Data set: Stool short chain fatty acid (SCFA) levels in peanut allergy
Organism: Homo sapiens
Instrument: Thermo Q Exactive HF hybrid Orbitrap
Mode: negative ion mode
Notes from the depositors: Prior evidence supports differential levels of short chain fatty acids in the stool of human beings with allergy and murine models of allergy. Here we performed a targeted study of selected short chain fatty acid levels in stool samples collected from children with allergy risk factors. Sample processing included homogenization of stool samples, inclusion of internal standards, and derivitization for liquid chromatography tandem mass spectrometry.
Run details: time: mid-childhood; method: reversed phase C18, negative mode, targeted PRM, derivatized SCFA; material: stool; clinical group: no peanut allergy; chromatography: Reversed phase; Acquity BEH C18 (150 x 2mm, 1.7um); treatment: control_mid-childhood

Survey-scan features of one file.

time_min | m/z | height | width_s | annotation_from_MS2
7.02 | 197.0755 | 5.5e4 | 115 |
7.02 | 215.0095 | 3.4e4 | 2 |
7.03 | 316.0941 | 3.5e4 | 3 |
7.11 | 319.0799 | 2.8e4 | 3 |
7.12 | 287.0447 | 2.9e4 | 3 |
7.13 | 164.9468 | 7.5e4 | 109 |
7.14 | 241.0540 | 2.4e4 | 25 |
7.22 | 455.0827 | 2.8e4 | 3 |
7.22 | 180.0409 | 2.7e4 | 3 |
7.22 | 341.0894 | 3.5e5 | 3 |
7.22 | 409.0771 | 4.2e4 | 3 |
7.22 | 377.0663 | 2.0e4 | 3 |
7.32 | 227.0924 | 5.1e4 | 29 |
7.33 | 266.0785 | 2.6e4 | 3 |
7.36 | 296.0211 | 2.3e4 | 3 |
7.36 | 260.0444 | 3.5e5 | 3 |
7.36 | 306.0500 | 2.1e5 | 3 |
7.36 | 374.0375 | 3.1e4 | 3 |
7.42 | 410.1378 | 6.1e4 | 4 |
7.42 | 296.1446 | 9.2e4 | 4 |
7.44 | 272.0351 | 2.6e5 | 3 |
7.50 | 321.1922 | 2.3e4 | 18 |
7.55 | 286.0836 | 2.5e4 | 3 |
7.58 | 203.1477 | 2.5e4 | 3 |
7.66 | 220.0726 | 2.3e4 | 4 |
7.70 | 197.9628 | 1.7e5 | 62 |
7.75 | 287.0447 | 2.7e4 | 3 |
7.77 | 220.0726 | 6.6e4 | 4 |
7.82 | 265.9260 | 1.4e5 | 4 |
7.84 | 284.0713 | 2.3e4 | 3 |
7.86 | 252.0990 | 9.3e4 | 3 |
7.86 | 366.0921 | 2.9e4 | 3 |
7.90 | 364.0959 | 2.2e4 | 2 |
7.90 | 280.0942 | 6.2e4 | 3 |
7.91 | 250.1026 | 2.1e4 | 2 |
7.91 | 273.0633 | 3.3e4 | 3 |
7.93 | 201.1128 | 6.6e4 | 12 |
7.96 | 252.0126 | 1.7e5 | 3 |
7.97 | 277.0468 | 2.1e4 | 3 |
7.98 | 220.0726 | 3.8e4 | 3 |
8.01 | 192.9284 | 1.2e5 | 74 |
8.06 | 225.1658 | 3.8e5 | 2 |
8.06 | 228.1255 | 4.2e4 | 4 |
8.07 | 340.1036 | 5.7e5 | 5 |
8.07 | 215.0095 | 3.1e4 | 5 |
8.07 | 313.1119 | 2.3e4 | 4 |
8.07 | 227.1072 | 6.8e4 | 4 |
8.07 | 323.0750 | 6.7e4 | 3 |
8.07 | 262.0814 | 4.3e4 | 3 |
8.08 | 327.0328 | 9.5e4 | 4 |
8.08 | 323.0843 | 8.4e4 | 4 |
8.08 | 261.0841 | 3.5e6 | 3 |
8.08 | 288.1032 | 6.8e5 | 4 |
8.08 | 321.9981 | 2.6e5 | 5 |
8.08 | 332.0270 | 6.6e4 | 3 |
8.08 | 333.0350 | 4.3e4 | 2 |
8.08 | 325.0039 | 3.2e4 | 4 |
8.08 | 360.0014 | 3.1e4 | 4 |
8.08 | 182.1008 | 2.4e4 | 3 |
8.08 | 209.1120 | 2.4e4 | 4 |
8.09 | 225.1070 | 6.9e7 | 4 |
8.09 | 339.1003 | 4.3e6 | 5 |
8.09 | 226.1046 | 6.7e5 | 4 |
8.09 | 271.1130 | 5.1e5 | 4 |
8.09 | 451.2223 | 4.5e5 | 3 |
8.09 | 293.0950 | 3.3e5 | 4 |
8.09 | 224.1011 | 2.6e5 | 2 |
8.09 | 438.0175 | 2.1e5 | 4 |
8.09 | 370.0299 | 1.5e5 | 4 |
8.09 | 487.1990 | 1.5e5 | 3 |
8.09 | 323.0061 | 6.6e4 | 4 |
8.09 | 315.1393 | 6.0e4 | 4 |
8.09 | 325.9935 | 4.4e4 | 5 |
8.09 | 329.0282 | 3.8e4 | 4 |
8.09 | 400.0146 | 3.6e4 | 2 |
8.09 | 334.0253 | 3.1e4 | 3 |
8.09 | 395.0203 | 2.4e4 | 3 |
8.09 | 232.7634 | 2.3e4 | 5 |
8.09 | 357.1864 | 2.3e4 | 3 |
8.10 | 343.0432 | 4.9e4 | 4 |
8.10 | 355.1706 | 4.5e4 | 3 |
8.10 | 338.0942 | 2.4e4 | 4 |
8.10 | 436.0223 | 2.2e4 | 3 |
8.10 | 196.9465 | 2.0e4 | 21 |
8.10 | 258.0652 | 5.5e4 | 3 |
8.10 | 260.0778 | 2.1e4 | 3 |
8.11 | 224.1011 | 2.4e5 | 2 |
8.11 | 222.0885 | 9.7e5 | 4 | C10H12N3O3-
8.11 | 170.9435 | 6.8e4 | 4 |
8.12 | 336.0818 | 8.4e4 | 3 |
8.12 | 240.9287 | 2.2e4 | 303 |
8.14 | 280.0941 | 2.1e4 | 3 |
8.14 | 170.9435 | 5.3e4 | 3 |
8.16 | 229.1320 | 1.5e5 | 3 |
8.17 | 157.0110 | 4.4e4 | 68 |
8.17 | 254.0605 | 3.8e4 | 3 |
8.19 | 170.9435 | 6.0e4 | 4 |
8.19 | 325.0039 | 5.2e4 | 4 |
8.19 | 340.0976 | 4.6e4 | 4 |
8.19 | 262.0814 | 3.1e4 | 4 |
8.19 | 152.0456 | 2.6e4 | 4 |
8.20 | 261.0841 | 2.8e6 | 4 |
8.20 | 293.0950 | 2.7e5 | 4 |
8.20 | 327.0327 | 7.6e4 | 4 |
8.20 | 323.0060 | 7.0e4 | 5 |
8.20 | 227.1072 | 5.9e4 | 4 |
8.20 | 332.0270 | 5.3e4 | 4 |
8.20 | 360.0013 | 4.2e4 | 4 |
8.20 | 325.9934 | 3.3e4 | 6 |
8.20 | 288.1031 | 6.4e5 | 5 |
8.20 | 333.0350 | 3.1e4 | 4 |
8.21 | 451.2222 | 4.2e5 | 3 |
8.21 | 370.0299 | 1.7e5 | 4 |
8.21 | 487.1989 | 1.1e5 | 3 |
8.21 | 315.1393 | 6.3e4 | 4 |
8.21 | 323.0750 | 5.7e4 | 4 |
8.21 | 225.1069 | 5.8e7 | 4 |
8.21 | 339.1002 | 3.8e6 | 5 |
8.21 | 226.1046 | 5.6e5 | 4 |
8.21 | 271.1130 | 5.4e5 | 4 |
8.21 | 323.0843 | 8.2e4 | 4 |
8.21 | 343.0432 | 5.9e4 | 4 |
8.21 | 355.1706 | 3.7e4 | 3 |
8.21 | 232.7633 | 2.8e4 | 6 |
8.21 | 438.0175 | 1.9e5 | 4 |
8.21 | 224.1010 | 1.6e5 | 4 |
8.21 | 448.2034 | 4.2e4 | 3 |
8.21 | 334.0252 | 3.3e4 | 2 |
8.21 | 329.0282 | 2.9e4 | 5 |
8.21 | 317.0037 | 2.7e4 | 3 |
8.21 | 182.1008 | 2.5e4 | 4 |
8.21 | 400.0145 | 2.2e4 | 4 |
8.22 | 294.0983 | 4.2e4 | 4 |
8.22 | 258.0652 | 1.3e5 | 4 |
8.23 | 403.1011 | 2.8e5 | 3 |
8.23 | 222.0885 | 3.2e6 | 4 | C10H12N3O3-
8.23 | 223.0857 | 3.9e4 | 3 |
8.24 | 336.0817 | 2.7e5 | 4 |
8.24 | 268.0941 | 2.5e4 | 4 |
8.24 | 260.0623 | 4.5e4 | 4 |
8.24 | 285.0843 | 3.9e4 | 4 |
8.25 | 170.9435 | 4.7e4 | 2 |
8.25 | 215.0095 | 3.7e4 | 5 |
8.25 | 458.1435 | 3.0e4 | 2 |
8.25 | 318.9792 | 2.4e4 | 4 |
8.28 | 170.9436 | 5.6e4 | 56 |
8.31 | 255.0698 | 5.4e4 | 9 |
8.33 | 325.0945 | 9.0e4 | 3 |
8.41 | 430.1909 | 3.3e4 | 3 |
8.42 | 316.1979 | 5.4e4 | 3 |
8.46 | 417.1170 | 4.0e4 | 2 |
8.47 | 343.1587 | 4.7e4 | 5 |
8.49 | 306.0734 | 4.5e4 | 3 |
8.50 | 300.0992 | 2.1e4 | 3 |
8.50 | 414.0924 | 3.2e4 | 3 |
8.61 | 197.9628 | 1.5e5 | 57 |
8.65 | 222.0519 | 5.9e4 | 3 |
8.65 | 265.9108 | 2.2e4 | 60 |
8.67 | 456.1279 | 3.6e4 | 3 |
8.67 | 379.2341 | 3.0e4 | 15 |
8.67 | 387.1064 | 2.8e4 | 3 |
8.68 | 424.1535 | 6.2e4 | 3 |
8.68 | 310.1603 | 5.5e4 | 3 |
8.70 | 280.8985 | 2.1e4 | 51 |
8.72 | 207.8364 | 2.3e4 | 33 |
8.76 | 205.8393 | 2.2e4 | 29 |
8.77 | 211.0973 | 5.0e4 | 17 |
8.78 | 357.1746 | 2.3e4 | 7 |
8.84 | 165.9783 | 7.2e4 | 3 |
8.85 | 263.8777 | 1.1e5 | 3 |
8.86 | 357.1381 | 2.0e4 | 6 |
8.94 | 322.1411 | 6.0e4 | 3 |
8.95 | 313.1483 | 3.1e4 | 7 |
8.97 | 401.1219 | 1.2e5 | 3 |
9.00 | 215.1286 | 1.1e5 | 4 |
9.01 | 266.1149 | 2.5e5 | 3 |
9.01 | 380.1079 | 1.7e5 | 3 |
9.04 | 248.9604 | 1.8e6 | 30 |
9.04 | 154.9729 | 5.4e4 | 25 |
9.04 | 341.1430 | 3.1e4 | 5 |
9.11 | 401.1219 | 2.3e4 | 3 |
9.14 | 245.1606 | 3.4e5 | 3 |
9.14 | 359.1539 | 8.5e4 | 3 |
9.15 | 244.1543 | 4.1e4 | 4 |
9.15 | 171.9800 | 5.4e4 | 3 |
9.18 | 311.1325 | 2.2e4 | 7 |
9.19 | 443.0962 | 2.2e4 | 2 |
9.19 | 415.1377 | 2.5e4 | 3 |
9.20 | 192.9284 | 1.3e5 | 65 |
9.20 | 170.9435 | 4.5e4 | 3 |
9.21 | 299.0999 | 2.2e4 | 3 |
9.21 | 236.1040 | 9.4e5 | 3 |
9.21 | 350.0973 | 1.9e5 | 3 |
9.21 | 183.0041 | 8.4e4 | 3 |
9.21 | 272.0810 | 4.4e4 | 3 |
9.23 | 245.2259 | 2.3e4 | 1 |
9.25 | 313.1658 | 2.4e4 | 6 |
9.25 | 170.9435 | 5.2e4 | 5 |
9.25 | 307.0509 | 3.0e4 | 3 |
9.25 | 346.0466 | 3.8e4 | 5 |
9.26 | 380.0545 | 3.7e4 | 4 |
9.27 | 342.0514 | 2.4e5 | 5 |
9.27 | 458.0709 | 1.9e5 | 5 |
9.27 | 344.0491 | 1.7e5 | 5 |
9.27 | 347.0859 | 8.3e4 | 4 |
9.27 | 345.0573 | 4.8e4 | 5 |
9.27 | 282.1345 | 3.4e4 | 3 |
9.27 | 415.0736 | 3.3e4 | 4 |
9.27 | 420.0679 | 2.5e4 | 4 |
9.27 | 245.1603 | 6.5e7 | 4 |
9.27 | 281.1373 | 3.3e6 | 4 |
9.27 | 308.1564 | 8.9e5 | 4 |
9.27 | 291.1663 | 8.7e5 | 4 |
9.27 | 491.3288 | 6.5e5 | 3 |
9.27 | 246.1581 | 6.2e5 | 4 |
9.27 | 280.1311 | 4.1e5 | 4 |
9.27 | 390.0834 | 1.7e5 | 4 |
9.27 | 343.0595 | 8.4e4 | 4 |
9.27 | 343.1375 | 7.7e4 | 3 |
9.27 | 335.1925 | 5.4e4 | 4 |
9.27 | 354.0786 | 3.5e4 | 4 |
9.27 | 321.1766 | 2.9e4 | 2 |
9.27 | 377.2394 | 2.8e4 | 3 |
9.28 | 244.1545 | 8.5e6 | 4 |
9.28 | 359.1537 | 4.7e6 | 4 |
9.28 | 358.1475 | 6.2e5 | 4 |
9.28 | 313.1482 | 3.6e5 | 4 |
9.28 | 490.3225 | 1.7e5 | 3 |
9.28 | 282.1282 | 1.3e5 | 4 |
9.28 | 242.1766 | 1.2e5 | 3 |
9.28 | 290.1600 | 1.1e5 | 3 |
9.28 | 363.0967 | 8.9e4 | 4 |
9.28 | 312.1419 | 5.5e4 | 3 |
9.28 | 360.1510 | 5.4e4 | 4 |
9.28 | 343.1281 | 5.3e4 | 4 |
9.28 | 375.2239 | 3.9e4 | 3 |
9.28 | 489.3163 | 3.1e4 | 3 |
9.28 | 457.0646 | 2.9e4 | 4 |
9.28 | 389.0772 | 2.6e4 | 5 |
9.29 | 243.1483 | 1.1e6 | 4 |
9.29 | 307.1501 | 1.1e5 | 4 |
9.29 | 352.0804 | 4.5e4 | 5 |
9.29 | 353.0883 | 3.2e4 | 4 |
9.29 | 229.1653 | 2.3e4 | 4 |
9.30 | 242.1420 | 1.4e5 | 4 |
9.30 | 357.1415 | 6.8e4 | 4 |
9.30 | 279.1247 | 4.9e4 | 4 |
9.30 | 215.0096 | 3.8e4 | 4 |
9.30 | 343.0545 | 3.1e4 | 5 |
9.30 | 370.0256 | 2.5e4 | 5 |
9.31 | 343.0428 | 3.2e4 | 3 |
9.31 | 341.0450 | 3.0e4 | 6 |
9.34 | 236.1040 | 9.9e5 | 3 |
9.34 | 272.0810 | 4.7e4 | 3 |
9.35 | 350.0973 | 1.1e5 | 3 |
9.35 | 299.0999 | 2.7e4 | 3 |
9.38 | 409.0907 | 3.8e4 | 3 |
9.40 | 170.9435 | 4.8e4 | 6 |
9.40 | 225.1495 | 2.8e4 | 7 |
9.41 | 357.1746 | 5.1e4 | 4 |
9.41 | 157.0110 | 4.0e4 | 15 |
9.42 | 331.0800 | 2.3e5 | 3 |
9.42 | 394.0756 | 2.8e4 | 3 |
9.42 | 377.0856 | 2.7e4 | 3 |
9.42 | 367.0566 | 2.6e4 | 3 |
9.43 | 445.0730 | 1.0e5 | 3 |
9.44 | 197.9627 | 9.8e4 | 11 |
9.45 | 298.1565 | 4.9e4 | 7 |
9.47 | 170.9435 | 4.5e4 | 4 |
9.47 | 427.1011 | 1.9e5 | 3 |
9.47 | 371.1537 | 2.4e4 | 13 |
9.48 | 300.0991 | 9.6e4 | 3 |
9.51 | 269.0856 | 9.2e4 | 5 |
9.53 | 297.1285 | 7.9e4 | 4 |
9.53 | 337.1001 | 7.6e4 | 4 |
9.53 | 369.1861 | 4.1e4 | 4 |
9.53 | 331.0197 | 3.3e4 | 4 |
9.53 | 196.1166 | 2.4e4 | 3 |
9.54 | 239.1227 | 6.7e7 | 4 |
9.54 | 353.1160 | 4.1e6 | 5 |
9.54 | 275.0999 | 3.4e6 | 3 |
9.54 | 285.1286 | 8.6e5 | 4 |
9.54 | 479.2534 | 8.1e5 | 3 |
9.54 | 240.1202 | 6.3e5 | 4 |
9.54 | 307.1105 | 3.4e5 | 4 |
9.54 | 384.0457 | 2.2e5 | 4 |
9.54 | 337.0219 | 8.1e4 | 4 |
9.54 | 339.0195 | 6.7e4 | 3 |
9.54 | 329.1549 | 6.1e4 | 3 |
9.54 | 343.0437 | 5.3e4 | 3 |
9.54 | 375.0982 | 2.8e4 | 4 |
9.54 | 409.0358 | 2.4e4 | 4 |
9.54 | 450.0379 | 2.4e4 | 3 |
9.54 | 327.1392 | 2.2e4 | 3 |
9.54 | 302.1187 | 9.0e5 | 4 |
9.54 | 336.0139 | 2.5e5 | 6 |
9.54 | 452.0332 | 2.2e5 | 4 |
9.54 | 357.0590 | 9.8e4 | 4 |
9.54 | 170.9434 | 7.2e4 | 5 |
9.54 | 337.0908 | 6.0e4 | 4 |
9.54 | 340.0089 | 4.8e4 | 4 |
9.54 | 276.0968 | 4.0e4 | 3 |
9.54 | 348.0408 | 3.1e4 | 2 |
9.54 | 347.0505 | 3.0e4 | 3 |
9.54 | 232.9350 | 2.3e4 | 6 |
9.54 | 414.0303 | 2.0e4 | 4 |
9.55 | 238.1169 | 2.8e5 | 4 |
9.55 | 354.1133 | 4.4e4 | 4 |
9.55 | 374.0168 | 4.0e4 | 4 |
9.55 | 446.9062 | 4.0e4 | 5 |
9.55 | 223.1279 | 2.2e4 | 5 |
9.56 | 341.0482 | 9.5e4 | 5 |
9.56 | 346.0425 | 5.6e4 | 4 |
9.56 | 476.2346 | 2.5e4 | 2 |
9.57 | 272.0809 | 5.5e4 | 4 |
9.57 | 274.0782 | 2.7e4 | 2 |
9.57 | 352.1097 | 2.4e4 | 4 |
9.57 | 236.1043 | 1.1e6 | 4 |
9.58 | 350.0972 | 8.7e4 | 3 |
9.58 | 170.9434 | 4.7e4 | 1 |
9.58 | 311.1326 | 3.9e4 | 5 |
9.58 | 215.0096 | 2.6e4 | 2 |
9.59 | 245.1605 | 1.1e5 | 8 |
9.60 | 256.0728 | 2.9e4 | 3 |
9.61 | 298.1565 | 8.1e4 | 11 |
9.64 | 250.9269 | 5.2e4 | 4 |
9.71 | 170.9435 | 4.5e4 | 1 |
9.72 | 245.1606 | 5.6e4 | 10 |
9.74 | 170.9435 | 4.4e4 | 4 |
9.78 | 192.0410 | 3.0e4 | 3 |
9.79 | 170.9435 | 4.7e4 | 2 |
9.81 | 298.1565 | 1.1e5 | 11 |
9.81 | 222.0518 | 3.4e4 | 3 |
9.85 | 171.9800 | 1.7e5 | 3 |
9.85 | 285.9738 | 5.7e4 | 3 |
9.86 | 298.1565 | 1.1e5 | 3 |
9.86 | 170.9435 | 4.1e4 | 2 |
9.89 | 298.1565 | 1.1e5 | 2 |
9.90 | 327.1638 | 6.2e4 | 14 |
9.90 | 170.9435 | 4.2e4 | 2 |
9.90 | 270.0887 | 1.3e6 | 3 |
9.90 | 384.0818 | 1.5e5 | 4 |
9.90 | 306.0654 | 6.4e4 | 4 |
9.90 | 366.9793 | 3.6e4 | 4 |
9.90 | 338.0763 | 2.6e4 | 3 |
9.91 | 333.0844 | 6.3e4 | 4 |
9.91 | 298.1565 | 1.1e5 | 2 |
9.91 | 170.9435 | 4.9e4 | 1 |
9.92 | 371.1537 | 2.6e4 | 8 |
9.94 | 298.1565 | 1.2e5 | 3 |
9.96 | 170.9435 | 4.6e4 | 3 |
9.98 | 170.9436 | 4.4e4 | 6 |
10.00 | 229.1445 | 9.7e4 | 3 |
10.01 | 265.1482 | 1.3e5 | 19 |
10.01 | 298.1565 | 1.1e5 | 3 |
10.05 | 188.9510 | 2.9e4 | 12 |
10.09 | 210.0960 | 2.6e4 | 5 |
10.09 | 170.9435 | 4.2e4 | 2 |
10.10 | 340.8239 | 2.7e4 | 5 |
10.11 | 355.1589 | 4.4e4 | 5 |
10.11 | 443.0962 | 4.0e4 | 3 |
10.11 | 298.1565 | 1.3e5 | 6 |
10.12 | 305.1186 | 6.4e4 | 3 |
10.12 | 351.1241 | 4.4e4 | 3 |
10.12 | 200.0228 | 4.0e4 | 3 |
10.12 | 164.0458 | 6.6e5 | 4 |
10.12 | 210.0517 | 6.1e4 | 4 |
10.12 | 170.9435 | 4.7e4 | 2 |
10.13 | 278.0396 | 7.5e4 | 4 |
10.15 | 264.0563 | 3.5e4 | 3 |
10.16 | 298.1565 | 1.4e5 | 3 |
10.16 | 379.0801 | 5.6e4 | 3 |
10.17 | 170.9435 | 4.2e4 | 2 |
10.18 | 297.1532 | 9.0e5 | 51 | C16H25O3S-
10.18 | 365.1407 | 8.0e4 | 51 |
10.18 | 325.1662 | 3.8e4 | 4 |
10.19 | 299.1490 | 4.1e4 | 50 |
10.19 | 355.1952 | 2.2e4 | 15 |
10.20 | 298.1565 | 1.4e5 | 2 |
10.24 | 206.0568 | 2.7e4 | 3 |
10.25 | 298.1565 | 1.5e5 | 3 |
10.27 | 313.1483 | 7.9e4 | 5 |
10.30 | 170.9435 | 4.2e4 | 4 |
10.30 | 216.9656 | 1.5e6 | 3 |
10.30 | 298.1565 | 1.4e5 | 7 |
10.32 | 305.0822 | 4.9e4 | 3 |
10.36 | 375.1817 | 7.0e4 | 3 |
10.36 | 397.1636 | 6.7e4 | 3 |
10.36 | 329.1761 | 1.6e5 | 3 |
10.40 | 170.9435 | 4.3e4 | 9 |
10.43 | 298.1565 | 8.7e4 | 2 |
10.47 | 243.1602 | 2.7e4 | 3 |
10.49 | 170.9435 | 3.9e4 | 2 |
10.52 | 170.9435 | 4.3e4 | 2 |
10.55 | 215.0096 | 2.4e4 | 1 |
10.56 | 325.1484 | 7.0e4 | 8 |
10.57 | 313.1483 | 3.8e5 | 3 |
10.57 | 381.1358 | 3.5e4 | 3 |
10.63 | 250.1198 | 1.0e5 | 3 |
10.63 | 227.1288 | 4.2e4 | 3 |
